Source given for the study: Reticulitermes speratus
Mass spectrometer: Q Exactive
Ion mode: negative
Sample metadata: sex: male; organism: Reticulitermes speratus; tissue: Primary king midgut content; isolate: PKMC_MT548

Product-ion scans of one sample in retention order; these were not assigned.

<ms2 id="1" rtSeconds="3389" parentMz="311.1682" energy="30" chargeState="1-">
<mz>311.168 115.919 183.011 158.974 269.813 204.184</mz>
<intensity>1000 116 101 60 55 53</intensity>
</ms2>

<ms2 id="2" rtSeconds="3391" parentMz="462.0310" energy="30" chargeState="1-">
<mz>388.031 406.040 261.891 345.983 303.938 243.880 389.034 369.010 370.019 183.912 241.863 346.991 136.908 58.937</mz>
<intensity>1000 481 380 364 188 165 134 128 125 113 111 102 93 80</intensity>
</ms2>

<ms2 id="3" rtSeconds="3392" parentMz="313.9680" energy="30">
<mz>244.934 267.048 126.903 61.987 289.958 278.720</mz>
<intensity>1000 768 732 606 505 461</intensity>
</ms2>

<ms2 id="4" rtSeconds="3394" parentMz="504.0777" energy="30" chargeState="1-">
<mz>430.075 146.937 345.983 448.085 388.029 303.936 328.980 261.891 484.408 102.947 190.928 327.969 103.068 81.042 52.025</mz>
<intensity>1000 563 404 390 335 255 228 199 186 181 167 164 109 102 97</intensity>
</ms2>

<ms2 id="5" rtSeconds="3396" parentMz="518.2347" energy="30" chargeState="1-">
<mz>415.232 429.248 385.259 518.233 416.237 473.237 377.440 265.137 274.089 70.063</mz>
<intensity>1000 686 562 416 348 334 178 176 157 139</intensity>
</ms2>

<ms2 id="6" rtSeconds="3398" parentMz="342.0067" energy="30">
<mz>313.054 146.937 183.912 295.043 267.047 102.947 251.053 136.908 223.058 296.046 181.896 103.919 314.055 190.927 166.909 268.050 314.013 252.055 225.961 138.905 239.055 92.919 207.064 186.827 233.149 315.018 293.364 56.985</mz>
<intensity>1000 805 804 633 628 516 475 348 344 295 281 217 207 200 175 138 134 127 110 103 101 98 97 96 94 94 90 78</intensity>
</ms2>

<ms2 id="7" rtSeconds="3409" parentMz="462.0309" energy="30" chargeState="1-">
<mz>388.030 345.984 261.891 303.938 406.040 389.033 370.015 369.013 310.968 326.965 286.933 192.166 407.041 186.942 337.230 326.795 425.944 139.057 179.973 91.883 88.047</mz>
<intensity>1000 449 335 314 273 241 170 160 154 110 102 101 101 97 92 86 83 81 78 78 69</intensity>
</ms2>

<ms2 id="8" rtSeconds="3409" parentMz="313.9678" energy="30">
<mz>267.049 61.987 244.932 223.059 126.903 117.045 84.939 58.062 53.936 76.003</mz>
<intensity>1000 794 746 707 619 565 505 422 414 411</intensity>
</ms2>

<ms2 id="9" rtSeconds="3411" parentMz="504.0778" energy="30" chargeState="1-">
<mz>430.077 448.088 146.937 345.983 190.928 388.030 261.891 412.066 326.968 102.948 431.079 103.918 369.011 411.057 79.940 56.962</mz>
<intensity>1000 572 556 471 299 274 257 204 198 183 173 170 167 140 113 96</intensity>
</ms2>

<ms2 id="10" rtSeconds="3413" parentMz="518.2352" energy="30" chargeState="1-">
<mz>415.231 385.257 473.238 429.246 518.234 430.250 375.993 245.992 316.043 119.845 333.230 145.827 112.114</mz>
<intensity>1000 729 646 481 422 333 254 250 221 208 202 198 192</intensity>
</ms2>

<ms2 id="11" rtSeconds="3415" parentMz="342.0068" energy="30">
<mz>146.937 313.054 295.043 183.912 102.947 267.048 251.053 181.896 223.058 314.056 190.927 166.909 314.013 252.055 296.046 239.053 268.050 138.906 299.964 103.919 182.895 180.898 136.908 122.160 135.932 153.888 318.906</mz>
<intensity>1000 773 717 659 558 467 437 388 359 306 273 226 224 191 185 178 145 138 121 121 119 116 110 98 93 89 85</intensity>
</ms2>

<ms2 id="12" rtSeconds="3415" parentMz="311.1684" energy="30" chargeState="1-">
<mz>311.168 115.919 183.010 158.976 165.992 163.987 103.918 104.909 82.099</mz>
<intensity>1000 118 112 86 69 68 66 60 60</intensity>
</ms2>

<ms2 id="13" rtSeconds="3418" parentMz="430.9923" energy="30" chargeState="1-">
<mz>230.986 159.153 277.774 50.012 63.050</mz>
<intensity>1000 388 375 302 300</intensity>
</ms2>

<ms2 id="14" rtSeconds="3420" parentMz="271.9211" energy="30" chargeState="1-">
<mz>126.904 91.573 178.475 149.403 105.839 80.976 78.235 53.271</mz>
<intensity>1000 933 354 345 340 330 294 270</intensity>
</ms2>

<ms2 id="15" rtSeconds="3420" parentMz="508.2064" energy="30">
<mz>419.219 450.204 463.206 190.927 189.843 324.948 474.781 99.924</mz>
<intensity>1000 270 192 186 154 143 130 128</intensity>
</ms2>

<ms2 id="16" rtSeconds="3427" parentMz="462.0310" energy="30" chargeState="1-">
<mz>388.030 303.937 261.890 345.983 406.040 369.013 346.987 389.034 318.889 370.024 103.919 146.937 310.969 61.987</mz>
<intensity>1000 405 384 372 370 162 161 149 137 137 134 131 130 103</intensity>
</ms2>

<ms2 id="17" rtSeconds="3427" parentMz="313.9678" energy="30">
<mz>267.048 61.987 244.934 155.806 280.302 173.113 54.936</mz>
<intensity>1000 968 848 667 600 595 520</intensity>
</ms2>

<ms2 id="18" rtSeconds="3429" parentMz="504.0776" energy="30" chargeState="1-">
<mz>430.077 448.087 388.029 146.937 345.984 261.889 190.927 303.937 431.079 102.947 412.067 449.095 490.129 370.095 428.064 235.100 502.314 389.083</mz>
<intensity>1000 750 473 462 427 383 303 300 260 218 215 151 145 137 130 123 122 118</intensity>
</ms2>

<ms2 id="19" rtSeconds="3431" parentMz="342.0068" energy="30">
<mz>146.937 313.054 295.043 183.912 251.053 102.947 223.058 181.897 190.927 267.048 314.055 103.919 296.045 207.064 136.908 314.010 138.905 166.909 268.051 252.055 225.000 225.960 150.914 130.079 312.870 93.890 97.085 63.997</mz>
<intensity>1000 996 920 868 695 659 410 363 359 347 323 321 302 226 216 194 189 166 161 156 155 144 143 125 121 110 107 100</intensity>
</ms2>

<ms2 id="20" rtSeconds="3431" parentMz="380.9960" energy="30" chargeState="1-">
<mz>146.938 230.986 166.169 153.134 101.992 104.121</mz>
<intensity>1000 823 512 476 423 406</intensity>
</ms2>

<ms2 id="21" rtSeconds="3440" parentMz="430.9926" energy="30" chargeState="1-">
<mz>230.985 118.024 130.991 107.120 95.938</mz>
<intensity>1000 545 545 526 516</intensity>
</ms2>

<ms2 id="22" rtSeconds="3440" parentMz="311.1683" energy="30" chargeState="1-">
<mz>311.168 183.011 115.919 281.059 211.897 187.216 61.947 60.092</mz>
<intensity>1000 103 101 66 60 55 49 49</intensity>
</ms2>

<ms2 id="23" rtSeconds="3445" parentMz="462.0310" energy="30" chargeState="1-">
<mz>388.030 345.982 261.892 406.039 303.936 389.028 369.013 241.863 434.032 287.943 370.018 314.234 125.902 146.937 251.256</mz>
<intensity>1000 608 527 443 352 187 162 142 141 136 131 129 123 116 107</intensity>
</ms2>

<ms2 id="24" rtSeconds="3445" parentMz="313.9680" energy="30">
<mz>267.048 244.934 61.987 219.926 67.049</mz>
<intensity>1000 817 518 500 377</intensity>
</ms2>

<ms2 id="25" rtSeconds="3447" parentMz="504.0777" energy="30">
<mz>430.077 146.937 448.089 345.983 388.030 261.890 303.938 102.947 431.079 190.927 412.061 449.083 310.969 254.909 321.181 174.018 74.910 68.050</mz>
<intensity>1000 504 396 355 329 301 270 231 218 216 164 141 123 122 121 106 99 92</intensity>
</ms2>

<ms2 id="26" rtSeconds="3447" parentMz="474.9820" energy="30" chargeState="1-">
<mz>230.986 180.988 430.993 300.088 85.119 130.991 407.476 234.957 184.202 111.060 179.843 116.976</mz>
<intensity>1000 983 768 506 463 438 412 407 394 393 381 380</intensity>
</ms2>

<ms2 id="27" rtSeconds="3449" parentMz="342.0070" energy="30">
<mz>146.937 313.053 183.912 295.043 267.049 102.947 223.058 251.053 190.927 136.908 166.910 181.896 296.047 314.053 297.045 239.053 268.050 208.840 103.919 252.055 314.013 175.077 224.060 225.001 92.928 175.093 266.735 84.077</mz>
<intensity>1000 880 786 696 567 556 470 392 296 291 288 205 178 172 171 162 154 142 138 131 127 124 113 113 110 105 102 98</intensity>
</ms2>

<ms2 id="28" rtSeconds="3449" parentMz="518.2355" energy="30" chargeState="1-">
<mz>415.231 385.260 429.249 473.237 518.235 416.237 474.240 430.244 115.920 103.919 309.832 166.940 117.054 74.949 103.926</mz>
<intensity>1000 864 782 427 417 291 243 202 193 183 167 157 149 147 134</intensity>
</ms2>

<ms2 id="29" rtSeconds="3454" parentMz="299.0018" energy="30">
<mz>252.996 271.006 225.000 209.006 187.940 181.011 99.924 231.931 183.912 165.015 115.919 144.923 136.909 263.888 210.950 215.839 116.927 284.962 247.208 76.999</mz>
<intensity>1000 746 594 491 337 256 210 200 132 102 97 95 95 91 85 80 73 72 71 70</intensity>
</ms2>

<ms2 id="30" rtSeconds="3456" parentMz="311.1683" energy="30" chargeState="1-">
<mz>311.168 115.919 194.208 158.974 137.093 129.035 158.935</mz>
<intensity>1000 181 70 66 61 59 57</intensity>
</ms2>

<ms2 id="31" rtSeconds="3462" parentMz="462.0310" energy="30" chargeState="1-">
<mz>388.030 406.039 261.890 345.985 303.937 389.033 370.017 310.969 241.865 329.992 167.827 448.089 369.013 239.869 404.026 215.099 58.966</mz>
<intensity>1000 512 511 442 361 283 221 187 177 152 149 146 145 144 142 138 101</intensity>
</ms2>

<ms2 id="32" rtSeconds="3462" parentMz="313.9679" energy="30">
<mz>244.932 267.047 61.987 139.007 68.071</mz>
<intensity>1000 733 682 610 494</intensity>
</ms2>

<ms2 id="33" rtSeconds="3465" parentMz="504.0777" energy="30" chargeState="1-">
<mz>430.077 146.937 448.086 345.983 388.030 261.891 190.927 431.079 102.947 303.938 241.863 366.730 326.967 312.987 403.167 99.924 449.090 88.901 238.090 54.013 57.892 58.021</mz>
<intensity>1000 544 349 333 268 264 232 226 198 135 132 130 125 121 118 116 112 103 103 102 85 79</intensity>
</ms2>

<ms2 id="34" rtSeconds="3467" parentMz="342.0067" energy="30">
<mz>183.912 146.937 313.052 295.044 102.947 267.048 251.052 223.058 136.908 314.053 207.062 166.909 190.927 181.896 225.959 138.906 239.054 296.045 268.050 314.010 103.919 155.106 174.954 252.057 92.918 90.932 260.770 140.850</mz>
<intensity>1000 875 835 747 595 522 469 445 291 268 267 257 252 252 232 224 223 194 186 151 137 117 113 112 109 105 104 94</intensity>
</ms2>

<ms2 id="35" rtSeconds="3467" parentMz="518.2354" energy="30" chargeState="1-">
<mz>415.235 429.247 385.258 473.237 416.235 518.236 430.253 247.941 103.919 105.848</mz>
<intensity>1000 938 803 642 562 533 215 191 170 167</intensity>
</ms2>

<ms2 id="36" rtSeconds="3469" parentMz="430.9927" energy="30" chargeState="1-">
<mz>115.919 230.988 389.210 362.061</mz>
<intensity>1000 917 714 583</intensity>
</ms2>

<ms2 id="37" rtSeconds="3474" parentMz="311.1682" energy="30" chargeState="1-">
<mz>311.168 115.919 158.974 183.012 299.113 143.885 50.935</mz>
<intensity>1000 148 98 92 65 63 49</intensity>
</ms2>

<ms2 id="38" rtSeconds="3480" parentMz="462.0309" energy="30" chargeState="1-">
<mz>388.030 345.983 406.041 261.890 303.937 241.864 369.007 326.965 389.033 113.086 226.877 408.687 271.082 64.932 54.071 55.919</mz>
<intensity>1000 485 343 330 254 166 127 122 117 108 107 99 97 83 81 69</intensity>
</ms2>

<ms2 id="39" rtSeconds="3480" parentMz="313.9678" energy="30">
<mz>91.575 212.644 274.126 276.387 96.388 71.736 109.625 89.641 61.987 75.018</mz>
<intensity>1000 241 207 207 197 195 194 182 181 154</intensity>
</ms2>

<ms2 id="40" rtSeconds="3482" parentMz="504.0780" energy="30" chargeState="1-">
<mz>430.077 146.937 448.087 345.983 102.947 190.927 388.028 303.937 261.890 431.076 353.017 415.337 411.059 412.069 326.959 114.071 248.161 279.167</mz>
<intensity>1000 519 518 344 252 231 184 171 168 156 149 134 134 129 114 100 95 95</intensity>
</ms2>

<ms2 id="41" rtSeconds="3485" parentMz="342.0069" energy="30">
<mz>146.937 313.053 183.912 295.043 267.047 251.053 223.058 102.947 181.896 190.927 225.959 136.908 103.919 239.054 314.058 138.905 296.046 166.909 225.002 207.063 194.822 299.961 252.055 181.011 201.924 305.934 197.006 329.763</mz>
<intensity>1000 845 619 581 457 407 401 327 302 292 258 251 240 237 226 187 187 142 138 131 124 121 109 99 98 94 94 91</intensity>
</ms2>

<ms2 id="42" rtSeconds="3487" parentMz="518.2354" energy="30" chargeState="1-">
<mz>415.230 385.258 429.247 473.235 518.235 416.235 430.250 358.437 445.250</mz>
<intensity>1000 867 691 423 392 328 280 197 176</intensity>
</ms2>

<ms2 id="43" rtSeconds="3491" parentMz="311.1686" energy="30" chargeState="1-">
<mz>311.168 115.919 264.160 195.095</mz>
<intensity>1000 159 67 65</intensity>
</ms2>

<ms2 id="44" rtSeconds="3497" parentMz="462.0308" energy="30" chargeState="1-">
<mz>388.030 345.985 261.890 406.040 303.936 389.030 370.020 241.864 326.963 310.971 328.977 243.879 364.045 369.006 325.009 313.238 205.175 346.986 440.399 215.194 341.803 104.027 134.956</mz>
<intensity>1000 479 468 397 311 178 169 128 124 121 118 117 114 111 110 103 101 99 98 91 90 89 85</intensity>
</ms2>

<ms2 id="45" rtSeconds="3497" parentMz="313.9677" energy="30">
<mz>267.047 69.938 226.921 61.987 268.082 89.047 105.854</mz>
<intensity>1000 905 872 839 797 661 632</intensity>
</ms2>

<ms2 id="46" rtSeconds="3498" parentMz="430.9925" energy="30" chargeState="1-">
<mz>230.986 343.253 207.160 144.920 193.781 205.248 220.001 166.206 99.037</mz>
<intensity>1000 806 771 739 720 701 687 644 604</intensity>
</ms2>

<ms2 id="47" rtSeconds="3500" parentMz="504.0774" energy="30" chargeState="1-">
<mz>430.076 146.937 448.089 388.029 345.984 190.928 261.889 346.389 431.081 102.947 346.984 303.936 231.226 241.865 369.013 326.962 50.976</mz>
<intensity>1000 753 635 454 389 343 281 176 173 172 169 159 156 154 142 136 106</intensity>
</ms2>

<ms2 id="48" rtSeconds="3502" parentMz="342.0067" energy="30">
<mz>146.937 183.912 313.054 295.042 251.054 267.047 102.947 223.058 136.908 239.053 190.927 296.044 252.055 314.055 181.897 103.919 138.905 207.062 225.958 166.909 314.014 299.961 182.897</mz>
<intensity>1000 834 791 781 476 469 450 361 317 314 292 284 277 269 259 227 223 207 166 159 128 126 95</intensity>
</ms2>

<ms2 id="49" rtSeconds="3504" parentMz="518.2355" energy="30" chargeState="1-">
<mz>415.231 473.234 385.257 518.233 429.247 416.236 139.176 448.090 146.184 70.101 66.903</mz>
<intensity>1000 871 779 772 763 662 219 211 185 166 145</intensity>
</ms2>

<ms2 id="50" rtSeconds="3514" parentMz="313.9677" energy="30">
<mz>267.047 244.933 135.169 106.083 103.918 215.918 62.995</mz>
<intensity>1000 631 472 463 417 413 349</intensity>
</ms2>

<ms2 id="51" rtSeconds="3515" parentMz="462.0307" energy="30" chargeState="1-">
<mz>388.030 345.984 261.890 406.040 303.935 389.030 243.878 370.018 310.968 434.034 386.014 166.069 296.364 201.823 61.987</mz>
<intensity>1000 475 459 378 323 242 187 173 151 129 120 116 113 96 92</intensity>
</ms2>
